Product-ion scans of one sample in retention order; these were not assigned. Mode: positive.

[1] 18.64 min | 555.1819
284.084 51
307.085 64
310.147 61
389.085 51
441.147 56
446.023 63
455.064 77
456.074 52
456.277 49
495.901 78
510.057 60
527.023 60
537.098 100
539.122 86

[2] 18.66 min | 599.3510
318.866 62
361.949 37
408.147 56
450.650 42
476.522 60
484.741 57
509.460 39
553.881 67
554.129 65
554.917 71
557.749 56
567.788 45
570.928 62
577.147 100

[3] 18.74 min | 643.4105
472.242 43
473.991 38
553.050 38
568.838 56
569.678 36
572.022 42
579.741 65
597.665 55
599.185 49
602.772 45
618.647 50
620.585 47
622.316 40
623.179 100

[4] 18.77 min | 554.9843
245.127 41
326.261 80
343.173 66
344.334 47
421.179 47
436.272 100
491.209 42
492.030 40
502.053 50
509.182 74
528.678 48
529.134 84
536.067 44
548.069 80

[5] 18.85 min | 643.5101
379.027 40
386.161 53
472.022 56
507.053 100
553.459 56
571.897 42
581.244 64
594.179 40
612.959 46
613.772 72
619.584 45
627.333 48
627.792 99
633.841 84

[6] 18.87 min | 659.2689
351.243 21
489.135 22
582.806 21
596.648 21
611.803 100
612.748 36
614.789 20
619.233 25
629.490 18
632.955 46
637.116 38
637.344 27
654.812 23
657.263 64

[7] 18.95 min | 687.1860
405.834 37
484.303 98
527.365 41
588.616 35
607.210 70
623.459 41
630.303 39
638.649 50
642.020 48
657.148 58
658.584 39
668.694 37
669.362 100
671.425 77

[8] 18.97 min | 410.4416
162.028 15
190.040 49
213.154 14
274.084 14
283.174 100
284.132 24
289.038 26
296.144 15
334.068 13
335.120 13
364.048 13
388.463 14
389.143 20
408.865 15

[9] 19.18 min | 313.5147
109.113 31
112.118 100
122.990 39
137.085 28
139.139 78
146.177 12
173.042 4
179.177 22
197.067 72
239.053 27
257.149 49
275.925 8
296.241 40

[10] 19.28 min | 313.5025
103.084 59
121.082 37
123.142 36
139.841 20
201.240 56
220.147 85
221.991 77
236.209 45
239.179 95
254.115 32
257.209 100
277.804 55
279.116 43
296.288 87

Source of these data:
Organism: Fungi
MS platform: amaZon X
Preparation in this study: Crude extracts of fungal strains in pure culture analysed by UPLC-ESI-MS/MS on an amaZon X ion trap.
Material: crude extract of pure fungal culture
Method: UPLC-ESI-MS/MS, amaZon X
Setting: root endosphere isolate
Title: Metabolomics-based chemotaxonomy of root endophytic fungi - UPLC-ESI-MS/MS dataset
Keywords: Endophytes, Fungi
